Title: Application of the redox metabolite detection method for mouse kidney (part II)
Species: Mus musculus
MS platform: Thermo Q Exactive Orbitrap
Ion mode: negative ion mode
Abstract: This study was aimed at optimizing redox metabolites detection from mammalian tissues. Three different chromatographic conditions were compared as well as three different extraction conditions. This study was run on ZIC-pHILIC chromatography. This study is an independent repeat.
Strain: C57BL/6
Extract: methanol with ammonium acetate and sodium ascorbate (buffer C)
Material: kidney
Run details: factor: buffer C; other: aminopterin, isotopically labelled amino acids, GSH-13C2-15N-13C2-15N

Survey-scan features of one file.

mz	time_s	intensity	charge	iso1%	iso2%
129.019	1072	2.6e5	-	-	-
91.022	1075	5.2e5	-	-	-
96.977	1077	1.4e5	-	-	-
143.108	1080	6.4e5	-	-	-
117.929	1081	5.7e5	-	-	-
100.986	1083	7.5e5	-	-	-
250.948	1083	5.1e5	-	-	-
166.054	1083	1.2e5	-	-	-
120.972	1084	2.5e5	-	-	-
122.968	1087	4.8e5	-	-	-
154.960	1087	1.5e5	-	-	-
94.993	1089	7.7e5	-	-	-
117.929	1089	5.5e5	-	-	-
354.879	1089	1.8e5	-	-	-
74.994	1089	8.3e4	-	-	-
90.971	1092	4.8e5	-	-	-
117.929	1093	5.6e5	-	-	-
94.993	1096	7.6e5	-	-	-
84.009	1096	6.9e5	-	-	-
89.024	1105	3.2e5	-	-	-
90.971	1107	5.0e5	-	-	-
122.968	1107	4.8e5	-	-	-
120.972	1107	2.9e5	-	-	-
143.108	1111	6.1e5	-	-	-
254.919	1111	3.7e5	-	-	-
117.929	1113	4.2e5	-	-	-
376.861	1113	1.3e5	-	-	-
154.947	1113	9.0e4	-	-	-
90.971	1114	4.5e5	-	-	-
84.009	1119	5.3e5	-	-	-
120.972	1120	3.0e5	-	-	-
117.929	1125	4.5e5	-	-	-
336.868	1125	9.7e4	-	-	-
172.970	1126	4.3e5	-	-	-
122.968	1128	6.2e5	-	-	-
91.022	1131	5.3e5	-	-	-
143.108	1134	6.2e5	-	-	-
276.901	1136	8.2e4	-	-	-
194.952	1137	1.9e5	-	-	-
262.907	1144	2.0e5	-	-	-
246.930	1144	8.0e4	-	-	-
294.912	1146	1.2e5	-	-	-
382.866	1147	8.0e4	-	-	-
328.879	1148	2.0e5	-	-	-
300.917	1149	7.7e4	-	-	-
234.945	1150	1.2e5	-	-	-
310.878	1150	1.0e5	-	-	-
388.865	1150	9.0e4	-	-	-
146.966	1152	2.2e5	-	-	-
434.843	1152	1.4e5	-	-	-
394.851	1152	1.3e5	-	-	-
350.870	1152	1.0e5	-	-	-
416.842	1152	9.8e4	-	-	-
344.877	1153	2.1e5	-	-	-
291.895	1153	1.6e5	-	-	-
336.889	1153	8.4e4	-	-	-
500.815	1153	7.6e4	-	-	-
424.853	1155	8.1e4	-	-	-
364.874	1156	2.0e5	-	-	-
609.790	1156	1.0e5	1	6	-
338.885	1156	7.6e4	-	-	-
391.868	1156	7.1e4	-	-	-
311.891	1158	1.8e5	-	-	-
397.860	1158	1.4e5	-	-	-
450.842	1158	1.2e5	-	-	-
417.855	1159	1.2e5	-	-	-
503.823	1159	9.4e4	-	-	-
372.894	1161	1.4e5	-	-	-
478.858	1161	1.0e5	-	-	-
576.803	1161	1.0e5	-	-	-
682.771	1161	9.7e4	-	-	-
523.820	1161	8.4e4	2	36	-
412.886	1161	7.5e4	-	-	-
419.867	1162	1.1e5	-	-	-
538.820	1162	9.0e4	-	-	-
110.025	1164	9.6e4	-	-	-
591.803	1164	9.5e4	-	-	-
98.025	1164	9.0e4	-	-	-
754.087	1164	8.4e4	-	-	-
556.807	1164	8.4e4	-	-	-
894.704	1164	7.7e4	-	-	-
944.026	1165	1.0e5	-	-	-
629.786	1165	1.0e5	-	-	-
735.753	1165	9.8e4	-	-	-
662.772	1165	8.6e4	-	-	-
825.230	1167	1.1e5	-	-	-
966.016	1167	9.8e4	-	-	-
878.214	1167	8.8e4	-	-	-
239.060	1167	8.3e4	-	-	-
333.898	1168	1.1e5	-	-	-
171.960	1168	8.3e4	-	-	-
526.828	1169	1.1e5	-	-	-
89.024	1170	3.5e5	-	-	-
732.094	1170	1.9e5	-	-	-
979.347	1170	1.4e5	-	-	-
666.783	1170	1.3e5	-	-	-
505.834	1170	9.8e4	-	-	-
770.749	1170	8.4e4	-	-	-
143.108	1171	7.6e5	-	-	-
579.811	1171	5.7e5	-	-	-
844.727	1171	4.0e5	-	-	-
825.732	1171	1.4e5	-	-	-
101.981	1171	1.2e5	-	-	-
452.852	1171	1.0e5	-	-	-
580.313	1171	8.6e4	-	-	-
739.762	1171	8.2e4	-	-	-
644.787	1171	7.3e4	-	-	-
632.795	1173	6.9e5	-	-	-
115.076	1173	5.0e5	-	-	-
877.712	1173	4.0e5	-	-	-
873.382	1173	2.3e5	-	-	-
401.370	1173	2.3e5	-	-	-
767.417	1173	1.8e5	-	-	-
931.195	1173	1.1e5	-	-	-
182.964	1173	8.5e4	-	-	-
161.009	1174	8.6e4	-	-	-
332.901	1174	8.0e4	-	-	-
908.707	1176	2.9e5	-	-	-
970.687	1176	1.7e5	-	-	-
652.791	1176	1.4e5	-	-	-
171.960	1176	1.0e5	-	-	-
546.824	1177	6.0e5	-	-	-
91.022	1177	5.8e5	-	-	-
897.708	1177	3.7e5	-	-	-
739.262	1177	1.6e5	-	-	-
122.963	1177	1.1e5	-	-	-
611.802	1177	9.6e4	-	-	-
145.979	1177	9.1e4	-	-	-
878.214	1177	9.0e4	-	-	-
133.087	1177	8.8e4	-	-	-
134.047	1177	8.5e4	-	-	-
898.210	1177	8.2e4	-	-	-
399.871	1177	7.4e4	-	-	-
96.988	1179	6.9e5	-	-	-
791.743	1179	4.9e5	-	-	-
229.935	1179	2.5e5	-	-	-
895.372	1179	2.2e5	-	-	-
453.850	1179	2.1e5	-	-	-
335.900	1179	1.7e5	-	-	-
124.972	1179	1.7e5	-	-	-
402.872	1179	1.5e5	-	-	-
295.405	1179	1.5e5	-	-	-
719.265	1179	1.4e5	-	-	-
686.280	1179	1.4e5	-	-	-
142.982	1179	1.1e5	-	-	-
82.975	1179	1.1e5	-	-	-
208.954	1179	9.5e4	-	-	-
438.865	1179	8.1e4	-	-	-
313.918	1179	7.3e4	-	-	-
966.017	1180	2.0e5	-	-	-
683.443	1180	1.7e5	-	-	-
166.054	1180	1.1e5	-	-	-
966.350	1180	9.9e4	-	-	-
80.012	1180	8.7e4	-	-	-
665.780	1182	7.2e5	-	-	-
771.747	1182	6.6e5	-	-	-
738.760	1182	6.3e5	-	-	-
950.692	1182	3.3e5	-	-	-
200.957	1182	3.1e5	-	-	-
860.052	1182	2.6e5	-	-	-
802.740	1182	2.4e5	-	-	-
944.026	1182	2.2e5	-	-	-
825.230	1182	1.7e5	-	-	-
666.282	1182	1.5e5	1	9	-
368.884	1182	1.2e5	-	-	-
894.705	1182	1.2e5	-	-	-
336.900	1182	1.1e5	-	-	-
664.783	1182	1.1e5	-	-	-
654.789	1182	1.1e5	-	-	-
507.835	1182	9.9e4	-	-	-
439.863	1182	8.4e4	-	-	-
838.062	1183	2.6e5	-	-	-
266.929	1183	2.4e5	-	-	-
230.936	1183	2.1e5	-	-	-
272.922	1183	2.1e5	-	-	-
613.300	1183	1.9e5	-	-	-
348.388	1183	1.8e5	-	-	-
484.850	1183	1.4e5	-	-	-
696.773	1183	1.3e5	-	-	-
864.722	1183	1.2e5	-	-	-
580.313	1183	1.1e5	-	-	-
633.797	1183	7.1e4	-	-	-
685.778	1185	6.4e5	1	16	-
368.384	1185	1.7e5	-	-	-
344.877	1185	1.2e5	-	-	-
845.229	1185	1.1e5	-	-	-
171.960	1185	1.1e5	-	-	-
167.961	1185	8.9e4	-	-	-
838.396	1185	8.1e4	-	-	-
160.965	1185	7.8e4	-	-	-
442.865	1185	7.1e4	-	-	-
559.815	1186	6.6e5	1	14	-
246.942	1186	2.4e5	-	-	-
754.087	1186	1.9e5	-	-	-
386.881	1186	1.5e5	-	-	-
99.009	1186	1.3e5	-	-	-
88.004	1186	1.3e5	-	-	-
732.095	1186	1.3e5	-	-	-
772.249	1186	1.3e5	2	54	-
983.677	1187	3.8e5	-	-	-
314.900	1187	1.8e5	-	-	-
82.975	1187	1.4e5	-	-	-
348.888	1187	1.1e5	-	-	-
98.025	1187	8.4e4	-	-	-
239.060	1187	7.5e4	-	-	-
909.036	1187	7.4e4	-	-	-
452.852	1187	7.3e4	-	-	-
102.990	1189	1.9e5	-	-	-
633.297	1189	1.5e5	-	-	-
719.767	1189	1.1e5	-	-	-
141.982	1189	1.1e5	-	-	-
580.814	1189	1.0e5	-	-	-
591.804	1189	8.0e4	-	-	-
311.891	1189	7.9e4	-	-	-
296.908	1189	7.3e4	-	-	-
241.217	1189	7.1e4	-	-	-
306.922	1190	1.5e5	-	-	-
441.864	1190	1.4e5	-	-	-
560.317	1190	1.3e5	-	-	-
802.741	1190	9.0e4	-	-	-
558.818	1190	7.4e4	-	-	-
905.695	1192	1.0e5	-	-	-
134.986	1193	1.9e5	-	-	-
746.746	1193	1.7e5	-	-	-
620.786	1195	1.6e5	-	-	-
693.766	1195	2.0e5	-	-	-
726.751	1195	1.7e5	-	-	-
885.699	1195	1.4e5	-	-	-
178.975	1195	1.1e5	-	-	-
852.714	1195	1.1e5	-	-	-
938.680	1195	9.2e4	-	-	-
991.665	1195	8.6e4	-	-	-
434.844	1195	7.2e4	-	-	-
567.802	1196	1.4e5	-	-	-
640.782	1196	2.2e5	1	21	-
673.769	1196	1.7e5	1	24	-
779.735	1196	1.5e5	-	-	-
799.731	1196	1.3e5	-	-	-
860.700	1196	9.3e4	-	-	-
408.855	1198	4.6e5	1	11	-
355.873	1198	4.4e5	1	12	-
840.705	1198	2.7e5	-	-	-
946.670	1198	1.9e5	-	-	-
587.798	1198	1.8e5	-	-	-
648.769	1198	1.5e5	1	14	-
681.756	1198	1.2e5	-	-	-
575.789	1199	9.5e4	-	-	-
375.869	1199	3.7e5	-	-	-
522.806	1199	2.8e5	-	-	-
734.738	1199	2.0e5	-	-	-
962.644	1199	1.3e5	-	-	-
754.736	1199	1.2e5	-	-	-
701.753	1199	9.6e4	-	-	-
342.883	1199	7.4e4	-	-	-
456.835	1201	3.8e5	-	-	-
628.773	1201	3.5e5	1	15	-
562.800	1201	2.1e5	1	9	-
595.785	1201	1.4e5	-	-	-
636.759	1201	7.9e4	-	-	-
363.860	1201	2.7e5	1	12	-
856.678	1201	1.7e5	-	-	-
383.856	1201	1.5e5	-	-	-
246.904	1201	1.3e5	-	-	-
689.743	1201	9.7e4	1	38	-
978.617	1201	9.0e4	-	-	-
603.772	1201	8.6e4	1	45	-
644.747	1202	2.0e5	1	15	-
656.755	1202	9.0e4	1	38	-
472.808	1202	2.7e5	-	-	-
424.829	1202	2.3e5	1	25	-
750.713	1202	1.8e5	-	-	-
578.774	1202	1.6e5	-	-	-
872.653	1202	1.2e5	-	-	-
697.731	1202	1.1e5	1	51	-
611.760	1202	8.3e4	1	53	-
477.811	1202	8.0e4	-	-	-
591.763	1204	8.6e4	-	-	-
368.842	1204	7.9e4	-	-	-
432.816	1204	6.1e5	1	10	11
538.780	1204	2.8e5	-	-	-
222.924	1204	1.6e5	-	-	-
371.847	1204	1.6e5	1	25	-
594.747	1204	1.4e5	1	14	31
660.720	1204	1.3e5	1	27	40
766.687	1204	1.3e5	-	-	-
440.803	1204	1.2e5	1	34	-
652.733	1204	1.1e5	1	26	-
485.798	1204	7.8e4	-	-	-
184.930	1204	7.6e4	-	-	-
118.958	1205	6.1e5	-	-	-
154.915	1205	6.1e5	-	-	-
366.844	1205	5.6e5	-	-	-
554.755	1205	2.2e5	-	-	-
676.696	1205	1.4e5	1	28	17
782.661	1205	1.2e5	-	-	-
904.599	1205	9.4e4	-	-	-
379.834	1205	8.7e4	1	28	-
178.934	1205	8.3e4	-	-	-
326.852	1207	6.7e5	1	6	13
488.782	1207	2.1e5	-	-	-
570.729	1207	1.7e5	-	-	-
610.723	1207	9.8e4	-	-	-
200.942	1207	4.9e5	-	-	-
448.790	1207	4.0e5	1	12	20
140.940	1207	2.2e5	-	-	-
814.608	1207	1.0e5	-	-	-
692.670	1207	1.0e5	1	31	27
216.931	1207	9.4e4	-	-	-
798.635	1207	8.6e4	-	-	-
238.889	1207	7.8e4	-	-	-
623.712	1207	7.1e4	1	26	-
504.756	1208	1.7e5	-	-	-
382.818	1208	4.4e5	1	7	26
464.764	1208	3.3e5	1	21	26
708.644	1208	7.6e4	-	-	-
626.697	1208	7.3e4	-	-	-
224.083	1208	7.1e4	-	-	-
586.703	1210	1.5e5	-	-	-
84.009	1210	7.5e5	-	-	-
342.826	1210	6.7e5	1	4	21
398.792	1210	4.1e5	1	5	27
482.736	1210	1.3e5	-	-	-
724.618	1210	7.6e4	-	-	-
158.950	1210	7.5e4	-	-	-
522.728	1210	7.1e4	-	-	-
222.885	1211	4.3e5	-	-	-
520.730	1211	1.2e5	-	-	-
564.721	1211	1.0e5	-	-	-
536.704	1211	9.3e4	-	-	-
480.738	1213	3.0e5	1	10	-
602.677	1213	1.3e5	1	7	43
143.108	1214	7.0e5	-	-	-
89.024	1214	3.4e5	-	-	-
618.652	1214	1.3e5	1	25	64
580.695	1214	1.3e5	-	-	-
116.955	1214	1.1e5	-	-	-
221.891	1214	7.3e4	-	-	-
458.757	1216	1.5e5	-	-	-
118.964	1217	1.7e5	-	-	-
116.964	1217	1.3e5	-	-	-
322.842	1217	7.4e4	-	-	-
115.076	1219	4.9e5	-	-	-
634.626	1219	1.7e5	-	-	-
598.667	1219	9.7e4	-	-	-
636.624	1219	8.4e4	-	-	-
131.035	1219	8.3e4	-	-	-
116.956	1220	1.4e5	-	-	-
554.677	1220	7.4e4	-	-	-
116.964	1225	1.6e5	-	-	-
162.953	1225	1.4e5	-	-	-
552.677	1225	1.1e5	-	-	-
116.929	1226	2.9e5	-	-	-
139.976	1226	1.5e5	-	-	-
94.993	1228	6.8e5	-	-	-
116.955	1228	1.8e5	-	-	-
95.986	1228	1.8e5	-	-	-
172.926	1229	6.3e5	-	-	-
298.862	1229	3.0e5	-	-	-
161.953	1229	2.3e5	-	-	-
596.669	1229	1.7e5	-	-	-
850.517	1229	7.6e4	-	-	-
696.627	1229	7.5e4	-	-	-
888.470	1229	7.2e4	-	-	-
512.685	1231	4.9e5	1	12	-
294.826	1231	4.4e5	-	-	-
232.905	1231	1.6e5	-	-	-
752.557	1231	8.7e4	-	-	-
772.541	1231	8.4e4	-	-	-
256.870	1231	8.1e4	-	-	-
612.644	1232	2.5e5	1	16	53
118.964	1232	2.4e5	-	-	-
476.728	1232	1.4e5	-	-	-
162.948	1234	6.7e5	-	-	-
91.022	1234	6.2e5	-	-	-
430.740	1234	4.8e5	1	6	43
120.972	1234	4.3e5	-	-	-
474.730	1234	3.0e5	-	-	-
438.772	1234	2.2e5	-	-	-
218.914	1234	1.5e5	-	-	-
240.857	1234	1.5e5	-	-	-
398.818	1234	1.1e5	-	-	-
135.030	1234	1.1e5	-	-	-
910.452	1234	8.4e4	-	-	-
750.559	1234	8.2e4	-	-	-
734.583	1234	7.7e4	-	-	-
300.860	1234	7.6e4	-	-	-
788.514	1234	7.3e4	-	-	-
436.774	1235	5.4e5	-	-	-
260.906	1235	4.5e5	-	-	-
338.816	1235	3.9e5	-	-	-
376.772	1235	3.8e5	-	-	-
117.963	1235	2.9e5	-	-	-
254.872	1235	2.6e5	-	-	-
536.730	1235	1.7e5	-	-	-
134.970	1235	1.6e5	-	-	-
650.600	1235	1.6e5	-	-	-
652.598	1235	1.4e5	-	-	-
890.469	1235	7.9e4	-	-	-
712.601	1237	1.1e5	-	-	-
568.653	1238	1.2e5	-	-	-
872.497	1238	8.7e4	-	-	-
74.968	1240	5.0e5	-	-	-
314.851	1240	1.3e5	-	-	-
574.686	1240	1.1e5	-	-	-
392.785	1240	8.0e4	-	-	-
113.024	1240	7.9e4	-	-	-
174.924	1241	9.7e4	-	-	-
262.904	1241	7.1e4	-	-	-
94.993	1243	7.5e5	-	-	-
514.683	1243	2.5e5	-	-	-
674.647	1243	9.8e4	-	-	-
116.964	1246	1.1e5	-	-	-
91.022	1256	5.4e5	-	-	-
